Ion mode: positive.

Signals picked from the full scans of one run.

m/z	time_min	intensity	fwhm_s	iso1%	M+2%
671.641	16.30	1.4e1	3	-	-
719.729	16.30	1.4e1	3	-	-
511.501	16.30	1.3e1	5	-	-
571.497	16.30	1.2e1	8	-	-
548.520	16.30	4.6e1	8	-	-
413.269	16.30	3.7e1	4	-	-
635.627	16.30	3.4e1	8	-	-
586.525	16.30	2.1e1	7	-	-
712.682	16.30	1.7e1	5	-	-
703.702	16.30	1.6e1	5	-	-
486.500	16.30	1.2e1	4	-	-
362.928	16.30	1.1e1	9	-	-
304.309	16.30	1.1e1	5	-	-
551.531	16.31	3.2e1	4	-	-
583.593	16.31	3.1e1	11	-	-
621.626	16.31	2.9e1	3	-	-
633.623	16.31	2.9e1	5	-	-
427.308	16.31	2.4e1	8	-	-
730.723	16.31	2.2e1	6	-	-
143.959	16.32	2.6e1	4	-	-
716.689	16.32	1.9e1	8	-	-
691.703	16.32	1.6e1	6	-	-
217.108	16.32	1.6e1	9	-	-
513.530	16.32	1.5e1	9	-	-
562.528	16.33	4.8e1	6	-	-
565.550	16.33	3.4e1	7	-	-
141.989	16.33	2.1e1	11	-	-
927.245	16.33	1.7e1	8	-	-
611.624	16.33	1.5e1	4	-	-
526.528	16.34	4.0e1	4	-	-
702.692	16.34	3.6e1	8	-	-
658.639	16.34	3.5e1	5	-	-
600.554	16.34	2.5e1	7	-	-
584.607	16.34	2.1e1	10	-	-
304.977	16.34	1.7e1	4	-	-
485.346	16.34	1.6e1	4	-	-
472.492	16.34	1.3e1	4	-	-
505.452	16.34	1.1e1	15	-	-
522.507	16.35	4.1e1	5	-	-
139.992	16.35	3.9e1	6	-	-
652.674	16.35	3.7e1	6	-	-
537.517	16.35	2.8e1	5	-	-
511.509	16.35	2.0e1	3	-	-
715.200	16.35	1.7e1	4	-	-
419.316	16.35	1.7e1	6	-	-
359.230	16.35	1.4e1	5	-	-
562.538	16.35	5.2e1	12	-	-
536.520	16.35	4.9e1	19	-	-
623.629	16.35	3.5e1	12	-	-
569.592	16.35	2.9e1	5	-	-
637.654	16.35	2.6e1	4	-	-
487.361	16.35	2.0e1	3	-	-
170.093	16.35	1.4e1	3	-	-
559.384	16.35	1.3e1	3	-	-
705.543	16.35	1.1e1	3	-	-
595.608	16.36	3.8e1	9	-	-
601.539	16.36	2.4e1	8	-	-
684.637	16.36	2.2e1	8	-	-
556.594	16.36	2.1e1	5	-	-
414.273	16.36	1.3e1	4	-	-
642.594	16.37	3.7e1	7	-	-
688.667	16.37	3.2e1	4	-	-
628.586	16.37	3.1e1	12	-	-
718.734	16.37	1.8e1	5	-	-
509.489	16.37	1.5e1	7	-	-
585.611	16.37	1.0e1	4	-	-
658.633	16.38	3.4e1	9	-	-
522.495	16.38	3.3e1	10	-	-
182.192	16.38	2.6e1	16	-	-
496.479	16.38	2.4e1	8	-	-
671.635	16.38	2.2e1	4	-	-
653.689	16.38	2.2e1	5	-	-
223.993	16.38	1.7e1	5	-	-
469.919	16.38	1.5e1	4	-	-
742.718	16.38	1.4e1	5	-	-
146.981	16.39	4.3e1	28	-	-
548.515	16.39	3.5e1	9	-	-
560.520	16.39	3.3e1	9	-	-
273.171	16.39	3.1e1	4	-	-
572.516	16.39	2.7e1	7	-	-
654.593	16.39	2.1e1	6	-	-
573.500	16.39	2.0e1	5	-	-
528.549	16.39	1.8e1	7	-	-
559.492	16.39	1.6e1	4	-	-
575.415	16.39	1.4e1	8	-	-
593.589	16.40	4.6e1	24	-	-
686.666	16.40	3.3e1	10	-	-
589.551	16.40	3.0e1	6	-	-
498.505	16.40	2.3e1	15	-	-
661.658	16.40	2.1e1	4	-	-
554.429	16.40	1.4e1	9	-	-
504.471	16.40	1.4e1	3	-	-
500.526	16.40	1.1e1	8	-	-
124.088	16.40	1.0e1	4	-	-
413.270	16.41	4.5e1	6	-	-
441.316	16.41	3.5e1	8	-	-
625.213	16.41	2.6e1	6	-	-
542.566	16.41	2.5e1	5	-	-
520.496	16.41	2.2e1	5	-	-
621.452	16.41	2.1e1	6	-	-
714.696	16.41	2.0e1	4	-	-
626.210	16.41	1.9e1	4	-	-
523.499	16.41	1.8e1	3	-	-
734.753	16.41	1.7e1	6	-	-
640.192	16.41	1.1e1	5	-	-
616.579	16.41	5.3e1	40	57	-
664.674	16.41	4.8e1	18	-	-
581.582	16.41	4.6e1	11	-	-
588.552	16.41	3.9e1	20	-	-
184.985	16.41	3.6e1	8	-	-
638.216	16.41	3.4e1	10	-	-
539.527	16.41	3.4e1	3	-	-
615.145	16.41	2.7e1	8	-	-
583.603	16.41	2.6e1	9	-	-
625.201	16.41	2.5e1	10	-	-
611.629	16.41	2.5e1	8	-	-
105.958	16.41	1.6e1	4	-	-
514.528	16.41	1.3e1	3	-	-
149.026	16.41	1.2e1	7	-	-
605.584	16.42	3.8e1	22	-	-
567.577	16.42	3.1e1	5	-	-
672.650	16.42	3.0e1	7	-	-
613.184	16.42	2.8e1	10	-	-
338.346	16.42	2.5e1	7	-	-
647.648	16.42	2.1e1	6	-	-
525.518	16.42	2.0e1	10	-	-
656.601	16.42	1.8e1	3	-	-
701.671	16.42	1.3e1	3	-	-
111.518	16.42	1.2e1	6	-	-
362.927	16.42	1.0e1	3	-	-
579.568	16.43	3.5e1	16	-	-
563.532	16.43	2.6e1	5	-	-
508.486	16.43	2.6e1	13	-	-
672.659	16.43	2.5e1	5	-	-
558.495	16.43	2.3e1	4	-	-
629.573	16.43	2.0e1	8	-	-
715.208	16.43	1.7e1	3	-	-
497.492	16.43	9.2e0	4	-	-
607.607	16.44	3.8e1	6	-	-
574.540	16.44	3.1e1	4	-	-
577.552	16.44	2.9e1	12	-	-
659.632	16.44	2.1e1	8	-	-
406.335	16.44	1.7e1	6	-	-
511.502	16.44	1.7e1	4	-	-
478.433	16.44	1.4e1	3	-	-
145.957	16.44	1.4e1	5	-	-
674.669	16.45	3.5e1	7	-	-
512.522	16.45	2.6e1	14	-	-
103.958	16.45	2.2e1	4	-	-
487.362	16.45	2.0e1	3	-	-
603.426	16.45	1.4e1	4	-	-
507.469	16.45	1.0e1	4	-	-
472.485	16.45	1.0e1	5	-	-
638.656	16.46	4.5e1	7	-	-
555.558	16.46	3.3e1	4	-	-
635.637	16.46	3.3e1	8	-	-
621.623	16.46	3.2e1	8	-	-
633.627	16.46	3.1e1	7	-	-
522.499	16.46	2.8e1	4	-	-
549.514	16.46	2.7e1	8	-	-
551.536	16.46	2.6e1	7	-	-
656.620	16.46	2.6e1	3	-	-
570.592	16.46	2.6e1	5	-	-
569.484	16.46	1.5e1	3	-	-
186.154	16.46	1.5e1	2	-	-
414.265	16.46	1.1e1	5	-	-
727.686	16.46	1.1e1	3	-	-
610.625	16.46	4.9e1	5	-	-
603.575	16.46	2.6e1	6	-	-
546.501	16.46	2.6e1	10	-	-
597.618	16.46	2.4e1	7	-	-
718.733	16.46	2.1e1	5	-	-
170.101	16.46	2.0e1	6	-	-
304.978	16.46	1.9e1	4	-	-
667.713	16.46	1.5e1	4	-	-
619.466	16.46	1.0e1	4	-	-
129.987	16.47	3.3e1	6	-	-
556.584	16.47	2.8e1	4	-	-
143.963	16.47	2.4e1	8	-	-
700.679	16.47	2.2e1	4	-	-
102.091	16.47	1.9e1	4	-	-
170.097	16.47	1.5e1	9	-	-
124.092	16.47	1.2e1	6	-	-
714.688	16.47	1.2e1	4	-	-
616.140	16.47	1.0e1	3	-	-
624.637	16.48	4.6e1	6	-	-
704.721	16.48	2.9e1	7	-	-
523.509	16.48	1.9e1	6	-	-
359.241	16.48	1.5e1	3	-	-
726.686	16.48	1.4e1	8	-	-
197.974	16.48	1.2e1	4	-	-
550.533	16.49	4.8e1	10	-	-
565.552	16.49	2.9e1	7	-	-
103.958	16.49	2.3e1	28	-	-
506.470	16.49	2.0e1	9	-	-
687.653	16.49	1.7e1	7	-	-
533.483	16.49	1.5e1	7	-	-
618.594	16.50	5.1e1	6	-	-
644.610	16.50	3.5e1	12	66	-
692.708	16.50	2.7e1	7	-	-
184.991	16.50	2.6e1	7	-	-
705.522	16.50	2.3e1	6	-	-
570.491	16.50	1.9e1	4	-	-
611.639	16.50	1.8e1	7	-	-
639.216	16.50	1.5e1	5	-	-
668.628	16.50	1.4e1	4	-	-
470.465	16.50	1.4e1	13	-	-
171.152	16.50	1.1e1	3	-	-
618.602	16.51	5.0e1	11	-	-
662.663	16.51	4.7e1	16	-	-
158.964	16.51	3.0e1	17	-	-
534.505	16.51	2.6e1	8	-	-
570.601	16.51	2.4e1	7	-	-
573.511	16.51	2.1e1	7	-	-
693.725	16.51	1.8e1	4	-	-
399.312	16.51	1.8e1	4	-	-
457.321	16.51	1.3e1	4	-	-
505.452	16.51	1.0e1	4	-	-
676.684	16.52	3.4e1	3	-	-
677.671	16.52	2.3e1	5	-	-
575.543	16.52	2.1e1	2	-	-
383.285	16.52	2.0e1	4	-	-
684.636	16.52	1.8e1	3	-	-
715.201	16.52	1.2e1	5	-	-
504.453	16.52	1.1e1	3	-	-
401.938	16.52	1.7e1	11	-	-
596.611	16.53	4.8e1	3	-	-
674.669	16.53	3.9e1	8	-	-
688.685	16.53	2.6e1	6	-	-
665.651	16.53	1.8e1	4	-	-
688.674	16.54	3.5e1	8	-	-
427.300	16.54	2.1e1	4	-	-
650.669	16.55	4.2e1	5	-	-
670.641	16.55	2.5e1	9	-	-
525.519	16.55	2.5e1	5	-	-
362.932	16.55	1.5e1	5	-	-
927.252	16.55	1.3e1	5	-	-
102.087	16.55	1.2e1	5	-	-
625.212	16.55	9.4e0	4	-	-
656.620	16.56	2.3e1	4	-	-
691.713	16.56	1.6e1	4	-	-
720.732	16.56	1.6e1	7	-	-
742.715	16.56	1.1e1	4	-	-
560.513	16.57	3.8e1	5	-	-
658.626	16.57	3.4e1	6	-	-
642.590	16.57	2.7e1	4	-	-
621.431	16.57	2.6e1	11	-	-
494.474	16.57	2.1e1	3	-	-
601.555	16.57	2.1e1	4	-	-
496.488	16.57	2.0e1	5	-	-
537.922	16.57	1.0e1	3	-	-
562.533	16.57	4.9e1	16	-	-
607.605	16.57	4.1e1	6	-	-
639.680	16.57	1.3e1	4	-	-
226.957	16.58	4.8e1	3	-	-
554.566	16.58	4.4e1	3	-	-
676.673	16.58	4.3e1	11	-	-
619.602	16.58	2.9e1	6	-	-
718.706	16.58	2.9e1	9	-	-
679.689	16.58	2.2e1	3	-	-
742.731	16.58	1.5e1	5	-	-
362.924	16.58	1.5e1	5	-	-
509.497	16.58	1.3e1	3	-	-
147.935	16.58	1.0e1	7	-	-
552.545	16.59	5.0e1	11	-	-
660.648	16.59	4.0e1	4	-	-
526.538	16.59	3.8e1	10	-	-
621.612	16.59	3.5e1	6	-	-
591.571	16.59	2.4e1	2	-	-
217.107	16.59	2.3e1	5	-	-
338.346	16.59	2.1e1	5	-	-
419.312	16.59	1.9e1	5	-	-
136.023	16.59	1.7e1	6	-	-
732.744	16.59	1.6e1	4	-	-
610.632	16.60	4.4e1	7	-	-
630.600	16.60	4.2e1	5	-	-
441.310	16.60	4.0e1	14	-	-
540.551	16.60	3.9e1	15	46	-
686.668	16.60	2.5e1	5	-	-
549.528	16.60	2.3e1	3	-	-
572.503	16.60	2.1e1	5	-	-
532.493	16.60	1.8e1	4	-	-
484.496	16.60	1.6e1	8	-	-
399.306	16.60	1.5e1	4	-	-
538.529	16.61	4.8e1	8	-	-
593.580	16.61	4.0e1	14	-	-
589.543	16.61	2.4e1	6	-	-
677.680	16.61	2.1e1	6	-	-
469.936	16.61	2.0e1	9	-	-
689.670	16.61	1.9e1	9	-	-
498.502	16.61	1.6e1	4	-	-
124.089	16.61	1.1e1	4	-	-
548.520	16.62	3.9e1	13	-	-
625.662	16.62	2.3e1	5	-	-
712.671	16.62	1.9e1	5	-	-
681.691	16.62	1.8e1	3	-	-
528.553	16.62	1.7e1	7	-	-
612.641	16.62	1.6e1	5	-	-
703.564	16.62	1.4e1	4	-	-
513.520	16.62	1.3e1	10	-	-
637.631	16.63	3.1e1	4	-	-
556.575	16.63	2.7e1	7	-	-
560.518	16.63	2.7e1	7	-	-
702.683	16.63	2.5e1	4	-	-
611.623	16.63	2.4e1	2	-	-
304.971	16.63	2.1e1	6	-	-
659.623	16.63	2.1e1	4	-	-
640.573	16.63	1.7e1	4	-	-
744.754	16.63	1.6e1	6	-	-
197.978	16.63	1.3e1	4	-	-
500.518	16.63	1.1e1	12	-	-
628.572	16.63	2.8e1	5	-	-
537.510	16.63	2.8e1	13	-	-
551.529	16.63	2.8e1	13	-	-
443.328	16.63	2.4e1	5	-	-
598.636	16.63	1.8e1	5	-	-
497.503	16.63	1.4e1	4	-	-
574.531	16.64	3.2e1	11	-	-
586.545	16.64	2.4e1	4	-	-
515.365	16.64	2.1e1	15	-	-
665.691	16.64	1.4e1	2	-	-
599.541	16.64	1.3e1	4	-	-
596.612	16.65	4.9e1	5	-	-
436.347	16.65	3.5e1	4	-	-
574.541	16.65	3.5e1	5	-	-
167.035	16.65	3.3e1	4	-	-
700.670	16.65	2.6e1	7	54	-
569.583	16.65	2.4e1	2	-	-
170.097	16.65	1.5e1	5	-	-
754.716	16.65	1.0e1	5	-	-
525.521	16.66	1.9e1	3	-	-
573.515	16.66	1.6e1	7	-	-
610.193	16.66	1.6e1	4	-	-
184.988	16.66	1.4e1	3	-	-
493.467	16.66	1.2e1	5	-	-
581.589	16.67	3.6e1	7	-	-
524.528	16.67	2.7e1	5	-	-
704.711	16.67	2.5e1	11	-	-
547.501	16.67	2.4e1	14	-	-
539.541	16.67	2.4e1	7	-	-
496.497	16.67	2.2e1	4	-	-
575.519	16.67	1.9e1	3	-	-
365.889	16.67	1.2e1	3	-	-
552.557	16.68	5.1e1	4	-	-
582.593	16.68	5.0e1	7	-	-
646.628	16.68	4.4e1	14	-	-
674.658	16.68	4.4e1	4	47	-
658.631	16.68	3.6e1	4	-	-
399.316	16.68	2.3e1	4	-	-
691.692	16.68	1.5e1	4	-	-
508.943	16.68	1.3e1	4	-	-
619.590	16.68	3.1e1	6	-	-
498.497	16.68	1.8e1	3	-	-
685.643	16.68	1.7e1	3	-	-
139.989	16.68	1.7e1	5	-	-
274.174	16.68	1.2e1	5	-	-
562.544	16.69	3.8e1	8	-	-
614.556	16.69	2.6e1	4	-	-
571.491	16.69	1.8e1	6	-	-
559.494	16.69	1.8e1	5	-	-
598.626	16.69	1.7e1	7	-	-
597.504	16.69	1.4e1	3	-	-
136.021	16.69	1.2e1	8	-	-
650.653	16.70	4.7e1	8	-	-
579.559	16.70	2.9e1	4	-	-
611.619	16.70	2.3e1	4	-	-
670.621	16.70	2.2e1	5	-	-
484.482	16.70	1.3e1	12	-	-
644.620	16.71	4.2e1	5	-	-
570.599	16.71	2.8e1	11	-	-
601.540	16.71	2.4e1	6	-	-
197.978	16.71	1.5e1	9	-	-
112.086	16.71	9.4e0	8	-	-
576.551	16.72	4.7e1	10	-	-
553.543	16.72	2.9e1	4	-	-
546.499	16.72	2.8e1	5	-	-
556.587	16.72	2.5e1	5	-	-
686.660	16.72	2.5e1	6	-	-
471.333	16.72	2.4e1	16	-	-
549.519	16.72	2.4e1	5	-	-
718.723	16.72	2.1e1	4	-	-
555.574	16.72	2.1e1	4	-	-
663.477	16.72	2.0e1	3	-	-
693.706	16.72	1.7e1	9	-	-
537.912	16.72	1.4e1	4	-	-
542.576	16.72	1.4e1	3	-	-
731.741	16.72	1.2e1	3	-	-
419.325	16.72	1.2e1	3	-	-
215.128	16.73	3.4e1	6	-	-
587.518	16.73	2.7e1	9	-	-
589.541	16.73	2.1e1	3	-	-
712.654	16.73	1.5e1	4	-	-
622.445	16.73	1.1e1	8	-	-
536.523	16.73	3.8e1	5	-	-
647.639	16.73	2.4e1	4	-	-
496.481	16.73	2.2e1	8	-	-
217.108	16.73	1.8e1	5	-	-
802.790	16.73	1.2e1	6	-	-
623.631	16.74	3.3e1	12	-	-
672.653	16.74	2.6e1	8	-	-
